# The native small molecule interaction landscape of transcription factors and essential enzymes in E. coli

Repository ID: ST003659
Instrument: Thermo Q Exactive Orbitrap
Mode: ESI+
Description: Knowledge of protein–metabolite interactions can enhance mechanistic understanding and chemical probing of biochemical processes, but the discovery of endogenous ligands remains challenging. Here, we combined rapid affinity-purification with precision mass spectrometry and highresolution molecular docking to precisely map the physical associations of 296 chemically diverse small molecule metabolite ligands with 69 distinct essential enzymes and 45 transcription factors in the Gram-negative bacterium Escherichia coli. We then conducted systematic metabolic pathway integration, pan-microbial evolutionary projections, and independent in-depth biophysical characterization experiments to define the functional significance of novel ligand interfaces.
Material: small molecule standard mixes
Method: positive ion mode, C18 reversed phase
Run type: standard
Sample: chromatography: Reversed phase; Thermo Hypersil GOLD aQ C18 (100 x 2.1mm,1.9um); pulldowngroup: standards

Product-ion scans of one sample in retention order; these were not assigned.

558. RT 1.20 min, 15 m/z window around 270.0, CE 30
51.9407 Th / 22
55.9352 Th / 19
72.9377 Th / 14
90.9482 Th / 11
180.8879 Th / 20
197.8907 Th / 15
208.8829 Th / 43
215.9012 Th / 20
218.8681 Th / 36
219.8751 Th / 19
224.8986 Th / 11
224.9275 Th / 20
226.8935 Th / 100
236.8779 Th / 28
253.8806 Th / 23
254.8880 Th / 30
264.8729 Th / 25
264.9130 Th / 25

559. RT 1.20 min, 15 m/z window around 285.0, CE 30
51.9408 Th / 25
55.9351 Th / 20
61.0114 Th / 23
150.0774 Th / 24
196.9326 Th / 20
208.8832 Th / 27
218.8681 Th / 31
219.8755 Th / 18
224.9270 Th / 100
226.8935 Th / 55
236.8779 Th / 18
253.8806 Th / 19
254.8882 Th / 23
264.8728 Th / 19
274.9092 Th / 53
282.8824 Th / 19
284.8947 Th / 20
284.9307 Th / 73

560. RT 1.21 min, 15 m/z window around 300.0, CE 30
51.9407 Th / 47
55.9351 Th / 41
61.0114 Th / 29
72.9377 Th / 30
150.9510 Th / 26
196.9323 Th / 26
208.8826 Th / 38
213.8868 Th / 31
218.8683 Th / 60
219.8737 Th / 28
224.9273 Th / 84
225.8849 Th / 58
226.8935 Th / 100
236.8779 Th / 37
254.8880 Th / 64
264.8720 Th / 30
274.9093 Th / 27
282.8815 Th / 29

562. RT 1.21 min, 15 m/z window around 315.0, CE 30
51.9408 Th / 42
61.0113 Th / 60
72.9379 Th / 42
77.0424 Th / 57
79.0217 Th / 39
90.9480 Th / 35
91.0578 Th / 35
93.0370 Th / 70
150.9508 Th / 64
152.9663 Th / 32
168.9613 Th / 45
178.9456 Th / 62
196.9565 Th / 74
208.8829 Th / 52
224.9267 Th / 87
226.8937 Th / 100
236.8781 Th / 36
254.8882 Th / 57

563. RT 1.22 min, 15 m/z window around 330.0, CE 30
79.0218 Th / 13
81.0339 Th / 17
93.0370 Th / 18
134.9559 Th / 25
136.0616 Th / 100
150.9510 Th / 34
152.9666 Th / 21
168.9613 Th / 13
178.9456 Th / 26
196.9566 Th / 39
208.8828 Th / 21
224.9274 Th / 14
226.8935 Th / 53
236.8777 Th / 16
254.8880 Th / 32
264.8729 Th / 31
282.8834 Th / 28
314.8665 Th / 30

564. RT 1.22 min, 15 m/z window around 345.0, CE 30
51.9407 Th / 18
55.9351 Th / 13
59.0320 Th / 17
61.0112 Th / 29
73.0476 Th / 14
75.0266 Th / 28
77.0423 Th / 73
79.0216 Th / 29
91.0578 Th / 78
93.0370 Th / 100
97.1015 Th / 13
105.0732 Th / 25
136.0617 Th / 14
226.8932 Th / 25
329.3230 Th / 82
330.3255 Th / 26
330.9112 Th / 25
343.3369 Th / 15

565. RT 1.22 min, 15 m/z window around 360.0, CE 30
51.9407 Th / 51
55.9352 Th / 54
61.0114 Th / 41
62.0191 Th / 34
69.0341 Th / 43
150.9510 Th / 37
197.8908 Th / 35
215.9009 Th / 39
226.8928 Th / 71
254.8893 Th / 41
274.9109 Th / 33
287.8322 Th / 39
308.8073 Th / 45
314.8188 Th / 44
314.8656 Th / 52
318.7925 Th / 46
336.8018 Th / 100
352.8473 Th / 86

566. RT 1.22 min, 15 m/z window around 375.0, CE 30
51.9407 Th / 28
55.9352 Th / 26
69.0341 Th / 25
79.0219 Th / 20
81.0340 Th / 20
208.8831 Th / 29
224.9274 Th / 26
225.8860 Th / 24
226.8938 Th / 50
296.8563 Th / 44
308.8569 Th / 26
312.9003 Th / 20
314.8667 Th / 75
324.8505 Th / 20
334.8401 Th / 20
336.8025 Th / 18
352.8463 Th / 100
370.8564 Th / 28

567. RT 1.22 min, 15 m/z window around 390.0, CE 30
51.9407 Th / 34
55.9351 Th / 18
71.0863 Th / 22
81.0340 Th / 22
134.9564 Th / 16
149.0232 Th / 100
150.9510 Th / 22
168.9614 Th / 16
178.9460 Th / 34
196.9564 Th / 33
224.9266 Th / 17
226.8936 Th / 23
308.8098 Th / 17
332.8584 Th / 23
336.8031 Th / 28
352.8463 Th / 20
357.8303 Th / 18
374.8302 Th / 29

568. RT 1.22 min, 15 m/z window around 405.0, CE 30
51.9407 Th / 44
55.9351 Th / 31
62.0191 Th / 29
69.0341 Th / 32
178.9459 Th / 42
208.8822 Th / 65
226.8930 Th / 100
254.8884 Th / 25
264.8731 Th / 48
282.8832 Th / 54
287.8320 Th / 26
308.8076 Th / 55
314.8167 Th / 31
324.8763 Th / 39
326.8192 Th / 39
336.8038 Th / 80
342.8904 Th / 29
352.8486 Th / 39

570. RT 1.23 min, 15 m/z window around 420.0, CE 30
51.9407 Th / 16
57.0706 Th / 49
69.0340 Th / 15
71.0862 Th / 100
79.0218 Th / 11
85.1016 Th / 55
127.1482 Th / 22
149.0232 Th / 91
150.0265 Th / 11
226.8938 Th / 34
264.8721 Th / 16
275.1628 Th / 12
286.8718 Th / 12
293.1743 Th / 12
296.8569 Th / 11
314.8661 Th / 17
352.8467 Th / 18
401.8268 Th / 11

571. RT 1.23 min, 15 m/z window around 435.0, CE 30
51.9407 Th / 100
62.0192 Th / 68
69.0343 Th / 69
79.0217 Th / 47
81.0339 Th / 68
86.9794 Th / 37
91.7547 Th / 66
98.9839 Th / 40
213.8869 Th / 41
226.8927 Th / 53
238.8799 Th / 38
270.5724 Th / 39
294.2592 Th / 40
336.8015 Th / 97
352.8358 Th / 41
354.8148 Th / 42
369.8510 Th / 52
381.7989 Th / 42
